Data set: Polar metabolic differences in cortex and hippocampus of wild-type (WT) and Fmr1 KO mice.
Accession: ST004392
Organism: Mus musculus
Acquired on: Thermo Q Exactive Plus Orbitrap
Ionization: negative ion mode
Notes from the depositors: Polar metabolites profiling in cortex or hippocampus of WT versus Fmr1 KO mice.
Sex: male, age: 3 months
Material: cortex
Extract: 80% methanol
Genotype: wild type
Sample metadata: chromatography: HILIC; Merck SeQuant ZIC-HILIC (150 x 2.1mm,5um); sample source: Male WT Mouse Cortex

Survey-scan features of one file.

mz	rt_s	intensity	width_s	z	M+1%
245.043	451	9.9e6	16	1	6
211.001	453	7.3e5	15	1	5
167.020	453	6.9e5	17	1	7
78.958	454	5.3e5	9	-	-
89.023	456	7.8e6	13	-	-
96.968	456	8.6e5	20	-	-
199.001	456	8.4e5	19	1	6
166.974	456	5.8e5	16	-	-
142.998	457	4.9e5	9	-	-
348.087	459	4.4e5	19	-	-
89.023	460	7.3e6	10	-	-
166.053	460	4.4e5	19	-	-
181.071	463	1.5e6	17	1	7
360.087	463	6.8e5	19	1	14
87.007	466	6.0e5	6	-	-
378.098	468	1.2e6	20	-	-
664.118	469	7.7e6	20	1	25
290.088	469	8.3e5	14	1	13
766.109	469	6.7e5	30	-	-
217.048	469	5.7e5	13	1	10
498.164	469	5.2e5	11	1	23
617.205	470	1.0e6	11	-	-
331.555	470	8.4e5	20	2	25
102.055	470	6.1e5	6	-	-
111.008	470	5.1e5	11	-	-
78.958	470	5.0e5	4	-	-
87.007	472	9.5e5	6	-	-
308.099	473	1.5e7	14	1	13
99.007	473	9.3e5	24	1	6
195.810	473	7.1e5	19	-	-
145.013	473	5.2e5	14	1	8
226.996	474	6.2e6	28	1	7
88.039	474	6.0e6	6	1	4
382.550	474	1.0e6	29	2	25
197.807	474	1.0e6	19	-	-
191.019	474	9.7e5	118	1	7
118.050	474	9.4e5	9	-	-
111.008	474	6.1e5	9	-	-
275.054	474	5.8e5	23	-	-
272.944	474	5.5e5	12	-	-
270.946	474	5.1e5	13	-	-
185.012	476	6.1e5	19	-	-
130.086	476	4.8e5	17	-	-
656.166	476	4.7e5	10	-	-
199.804	476	4.6e5	20	-	-
655.163	478	2.0e6	10	-	-
318.096	479	2.8e6	20	1	10
93.033	479	1.3e6	7	-	-
112.050	479	8.6e5	20	-	-
76.969	479	7.2e5	9	-	-
171.005	480	8.5e6	23	-	-
197.021	480	2.0e6	23	1	6
78.958	480	9.7e5	13	-	-
87.007	480	7.5e5	6	-	-
89.042	480	6.9e5	6	-	-
256.095	480	2.7e6	20	1	9
242.080	482	2.9e6	17	1	9
292.072	482	1.7e6	16	-	-
294.069	482	5.2e5	16	1	10
604.162	482	4.8e5	15	-	-
162.838	482	4.7e5	17	-	-
693.119	482	4.2e6	21	1	25
226.048	482	4.6e5	21	-	-
88.039	483	3.4e7	7	-	-
134.046	483	5.7e5	7	-	-
346.073	483	4.4e5	25	-	-
89.023	484	9.3e6	8	-	-
603.159	484	2.3e6	15	-	-
93.033	484	1.3e6	4	-	-
145.061	484	5.7e5	4	-	-
131.064	484	4.9e5	8	-	-
154.061	486	1.9e6	23	-	-
424.033	486	5.3e5	25	-	-
111.008	486	4.7e5	18	-	-
346.056	486	8.3e7	25	1	10
540.054	486	3.4e6	28	-	-
387.165	487	6.8e6	12	1	14
662.103	487	2.2e6	28	-	-
226.012	487	6.9e5	29	-	-
134.046	487	6.3e5	6	-	-
93.033	489	1.5e6	4	-	-
208.985	490	1.6e6	26	1	9
88.039	491	6.3e7	6	1	3
130.061	491	2.1e7	17	-	-
165.040	491	1.8e6	16	1	5
283.114	491	8.2e5	11	1	11
76.969	491	7.0e5	10	-	-
608.195	491	5.3e5	14	-	-
477.126	491	5.3e5	16	1	18
261.132	492	7.2e5	10	1	10
142.998	493	4.4e6	21	-	-
173.008	493	2.8e6	54	1	7
202.071	493	5.8e5	23	-	-
88.039	494	6.0e7	13	-	-
793.173	496	9.8e5	18	1	32
541.058	496	5.7e5	28	-	-
181.028	496	5.5e5	14	-	-
109.039	496	4.4e5	7	-	-
112.050	497	5.5e6	17	1	5
128.034	497	5.2e6	7	-	-
218.067	497	1.1e6	16	1	9
129.018	497	1.0e6	21	-	-
663.106	497	5.2e5	28	-	-
134.046	497	5.1e5	16	-	-
319.078	497	7.0e5	10	1	13
195.050	499	2.8e6	27	1	9
333.050	499	1.1e6	10	1	13
88.037	499	6.6e5	6	-	-
302.100	499	4.3e5	24	1	16
145.061	500	7.6e7	14	1	0
127.050	500	8.3e6	14	1	6
146.064	500	4.3e6	16	1	2
79.956	500	3.0e6	6	-	-
231.062	500	1.5e6	11	1	8
87.007	500	9.6e5	13	-	-
170.045	500	4.4e5	11	-	-
188.056	501	1.2e7	13	1	8
128.034	501	5.4e6	11	-	-
146.058	501	6.0e5	16	-	-
144.066	501	5.3e5	11	-	-
471.071	502	6.6e6	10	1	14
124.001	503	1.2e6	7	-	-
126.010	503	1.2e6	6	-	-
261.073	503	6.0e5	10	1	13
787.118	503	4.6e5	13	1	36
161.045	504	2.1e6	17	1	8
76.969	504	7.7e5	16	-	-
87.007	506	3.0e6	6	-	-
94.979	506	2.1e6	13	-	-
177.028	507	1.7e6	7	-	-
149.986	507	1.4e6	7	-	-
106.980	507	7.2e5	7	-	-
131.045	507	7.1e5	16	-	-
124.051	507	6.3e5	4	-	-
124.020	507	5.0e5	7	-	-
379.069	507	4.8e5	11	1	14
175.016	508	1.1e6	8	-	-
81.952	508	5.3e5	20	-	-
124.001	510	2.2e6	11	-	-
360.046	510	1.7e6	13	1	22
102.055	510	1.5e6	17	-	-
146.045	510	1.3e6	4	-	-
124.051	510	6.5e5	8	-	-
130.050	511	2.0e6	4	-	-
749.082	511	1.0e6	11	1	23
167.996	511	5.1e5	17	-	-
359.043	512	1.2e7	13	-	-
358.047	512	3.2e6	13	-	-
124.006	513	3.4e8	20	1	0
175.024	513	1.9e8	16	1	7
249.022	513	1.5e7	14	1	3
79.956	513	1.0e7	14	-	-
125.009	513	7.2e6	20	-	-
300.040	513	6.8e6	15	1	8
499.052	513	6.0e6	11	1	12
125.006	513	2.6e6	20	-	-
624.067	513	2.2e6	11	1	16
149.986	513	1.8e6	6	-	-
125.003	513	1.3e6	18	-	-
351.057	513	1.3e6	11	-	-
374.037	513	1.3e6	10	-	-
271.004	513	9.6e5	20	1	6
93.972	513	8.4e5	17	-	-
113.023	513	5.6e5	14	-	-
71.012	513	5.5e5	6	-	-
115.002	514	9.6e6	38	1	5
87.007	514	5.0e6	11	1	4
102.055	514	3.5e6	4	-	-
114.018	514	1.5e6	6	-	-
874.097	514	5.3e5	10	1	30
433.086	515	7.9e5	23	-	-
89.023	517	6.6e6	4	-	-
176.044	518	2.2e6	7	-	-
174.031	520	1.5e6	16	-	-
126.010	520	1.2e6	10	-	-
152.534	520	6.2e5	24	-	-
124.051	520	4.3e5	8	-	-
431.091	520	1.0e7	21	1	14
88.039	521	7.7e6	8	-	-
94.979	521	2.3e6	31	-	-
110.984	521	1.2e6	10	-	-
174.062	521	5.8e5	8	-	-
93.033	523	1.5e6	48	1	10
350.073	523	1.4e6	16	-	-
78.958	524	2.7e6	8	-	-
225.099	524	1.4e6	20	1	9
76.969	524	8.1e5	31	-	-
272.089	524	1.4e6	23	-	-
174.113	525	7.3e5	16	-	-
299.056	525	5.4e5	11	-	-
306.077	526	5.1e7	24	1	10
174.032	527	3.4e6	10	-	-
174.057	527	6.4e5	10	-	-
288.066	527	4.4e5	23	-	-
128.034	528	1.5e7	11	-	-
78.958	530	3.5e6	6	-	-
121.040	530	4.3e5	142	-	-
102.055	531	1.5e7	25	1	5
174.046	531	3.0e6	17	-	-
174.066	531	8.0e5	20	-	-
214.048	532	7.9e6	20	1	6
147.048	532	5.5e6	24	1	19
174.033	532	3.0e6	14	-	-
110.984	532	1.7e6	18	-	-
182.058	532	1.4e6	24	-	-
173.965	532	1.1e6	18	-	-
177.047	532	4.5e5	25	-	-
132.029	534	1.7e7	7	-	-
174.016	534	1.6e6	25	-	-
146.051	534	6.4e5	14	-	-
134.046	534	5.9e5	34	-	-
174.022	534	5.7e5	10	-	-
71.012	534	5.5e5	6	-	-
115.022	534	5.3e5	27	-	-
130.086	534	5.1e5	45	-	-
168.027	534	4.2e5	27	-	-
88.039	535	1.5e7	11	1	4
89.023	535	7.7e6	18	-	-
244.059	535	6.1e5	20	-	-
96.992	535	5.0e5	23	-	-
157.033	535	4.8e5	27	-	-
174.040	537	5.6e8	25	1	7
128.034	537	1.8e7	8	-	-
112.039	537	3.7e6	11	1	7
175.037	537	2.4e6	25	-	-
146.045	538	1.0e8	24	1	0
130.050	538	4.1e7	25	1	6
114.018	538	1.1e7	27	-	-
156.029	538	6.9e6	25	-	-
104.034	538	1.3e6	24	-	-
112.050	538	1.2e6	27	-	-
371.071	538	4.3e5	16	1	20
129.037	539	1.1e6	20	1	8
74.023	539	7.0e5	23	-	-
71.012	539	5.6e5	6	-	-
174.048	541	3.0e6	14	-	-
174.114	541	9.5e5	8	-	-
247.039	542	7.5e5	18	-	-
300.049	542	7.5e5	20	1	19
174.056	542	5.7e5	7	-	-
558.065	542	4.3e5	16	1	18
174.051	545	8.8e5	7	-	-
160.060	545	7.0e5	18	-	-
174.063	545	6.7e5	6	-	-
134.033	545	4.3e5	20	-	-
239.115	545	2.6e6	18	-	-
174.049	546	1.7e6	14	-	-
132.029	548	4.9e7	21	1	5
426.022	548	2.1e7	22	1	11
229.011	548	3.5e6	17	1	5
94.979	548	2.0e6	8	-	-
171.006	549	5.0e6	17	1	5
211.001	549	4.6e5	20	-	-
428.026	550	1.6e6	18	1	12
93.033	551	1.5e6	29	-	-
73.028	551	7.0e5	6	-	-
620.138	551	4.6e5	13	1	25
495.043	551	4.5e5	14	-	-
96.968	552	2.2e6	10	-	-
606.075	552	1.9e7	18	1	20
89.023	554	8.4e6	23	-	-
78.958	554	2.1e6	9	-	-
487.100	554	1.2e6	16	-	-
157.122	554	1.1e6	128	-	-
274.105	554	1.7e6	19	-	-
273.038	555	1.1e7	18	1	7
323.029	555	9.0e6	19	1	10
94.979	555	2.1e6	7	-	-
608.080	555	9.8e5	18	1	17
302.534	555	7.8e5	21	-	-
597.075	555	1.1e6	14	1	19
112.039	556	1.7e6	6	-	-
613.140	556	1.4e6	21	1	24
443.036	557	1.2e6	13	1	14
124.006	558	1.1e6	7	-	-
115.002	558	9.9e5	6	-	-
140.011	558	8.0e5	4	-	-
168.990	561	2.4e6	24	1	3
493.027	561	1.3e6	13	1	16
102.055	561	1.3e6	22	-	-
338.989	561	8.6e5	17	1	6
117.018	562	1.1e7	20	1	5
147.029	562	8.8e6	19	1	5
89.023	562	7.4e6	10	-	-
78.958	562	4.1e6	9	-	-
129.018	562	2.6e6	19	1	6
94.979	562	2.2e6	27	-	-
73.028	562	1.3e6	11	1	5
112.050	566	6.4e5	6	-	-
87.007	566	4.4e5	19	-	-
78.958	568	7.7e6	6	-	-
96.968	569	1.0e7	6	-	-
73.028	569	8.1e5	7	-	-
191.019	569	7.8e5	30	-	-
275.125	569	4.6e5	18	1	12
347.040	572	5.6e6	20	1	11
253.050	572	4.6e5	19	1	10
281.031	574	7.7e5	14	1	7
140.011	575	2.0e7	17	1	2
112.050	575	7.4e5	20	-	-
124.006	575	6.4e5	7	-	-
240.018	575	5.4e5	11	1	6
89.023	577	7.5e6	6	-	-
445.017	577	1.1e6	12	1	13
219.978	577	8.5e5	14	1	4
229.012	578	4.8e6	18	1	6
237.988	578	3.5e6	13	1	3
239.034	578	6.7e5	16	-	-
78.958	579	4.1e7	10	-	-
93.033	579	1.4e6	6	-	-
326.989	579	1.0e6	16	1	7
102.055	581	1.0e6	7	-	-
96.968	582	6.6e7	10	1	0
174.946	582	8.1e5	11	-	-
78.958	584	4.8e7	7	-	-
93.033	584	1.3e6	6	-	-
124.006	584	8.7e5	9	-	-
178.939	584	4.8e5	16	-	-
292.924	585	1.9e6	18	-	-
134.016	585	1.1e6	7	-	-
322.045	585	1.1e6	20	1	13
96.968	587	7.0e7	11	-	-
78.958	587	4.7e7	7	-	-
194.946	587	3.0e7	16	-	-
176.935	587	2.9e7	17	1	0
89.023	587	7.9e6	9	-	-
158.924	587	3.2e6	17	-	-
196.950	587	5.0e5	16	-	-
414.846	588	4.8e6	11	1	6
102.055	588	1.1e6	6	-	-
216.928	588	5.5e5	20	-	-
93.033	589	1.5e6	4	-	-
106.040	589	6.6e5	6	-	-
512.823	591	1.4e6	13	1	7
78.958	592	3.0e7	6	-	-
89.023	592	8.1e6	11	1	3
333.059	593	6.3e5	23	-	-
221.060	594	6.0e5	14	1	9
71.012	594	5.5e5	6	-	-
174.040	595	1.3e7	6	1	6
175.024	595	3.1e6	6	-	-
146.045	595	1.6e6	6	-	-
88.039	595	1.5e6	4	-	-
130.050	595	6.6e5	6	-	-
446.057	595	5.6e5	18	1	24
346.056	595	1.4e6	3	1	11
133.013	597	5.2e7	19	1	4
115.002	597	7.9e6	19	1	5
112.050	597	6.8e5	9	1	6
445.053	597	4.6e6	18	-	-
275.022	597	1.3e6	13	1	9
238.977	598	4.5e5	10	1	9
78.958	599	1.5e7	11	-	-
135.017	599	5.6e5	20	-	-
505.989	601	5.5e6	21	-	-
334.880	601	9.4e5	11	1	6
527.958	601	5.3e5	19	-	-
199.001	601	5.2e5	16	-	-
289.033	603	6.8e5	13	1	8
506.992	603	6.5e5	21	-	-
560.141	604	3.0e6	11	1	22
236.903	604	1.7e6	11	-	-
254.913	604	1.7e6	11	-	-
535.038	604	1.2e6	13	1	16
319.044	604	7.9e5	14	1	13
87.007	604	5.4e5	14	-	-
402.995	604	7.4e6	16	1	10
321.064	604	1.5e6	10	1	11
652.047	604	4.3e5	23	-	-
102.055	605	1.0e6	9	-	-
179.055	607	2.2e7	17	1	7
161.045	607	2.1e6	19	1	7
277.033	607	1.2e6	10	1	7
174.946	607	1.1e6	13	-	-
565.048	607	3.2e7	14	1	17
94.979	608	1.9e6	53	-	-
106.040	608	7.8e5	7	-	-
401.060	609	6.5e6	17	1	12
395.064	609	1.1e6	13	1	16
286.076	611	2.0e6	26	-	-
76.969	611	6.8e5	7	-	-
135.029	612	9.6e6	21	1	5
303.083	613	3.0e7	26	1	12
285.073	613	1.8e7	26	-	-
184.985	614	4.8e6	29	-	-
128.034	614	1.5e6	33	1	6
207.014	614	1.3e6	23	-	-
443.017	614	7.6e5	26	-	-
96.008	614	4.3e5	9	-	-
76.969	615	7.3e5	7	-	-
363.055	617	1.6e6	18	1	19
78.958	618	3.5e6	9	-	-
180.521	618	5.6e5	17	-	-
362.051	618	1.5e7	19	-	-
151.037	619	5.0e5	17	2	17
102.055	621	1.1e6	14	1	5
96.008	621	4.5e5	7	-	-
106.040	622	1.1e6	22	-	-
76.969	622	6.9e5	7	-	-
107.035	622	4.3e5	22	-	-
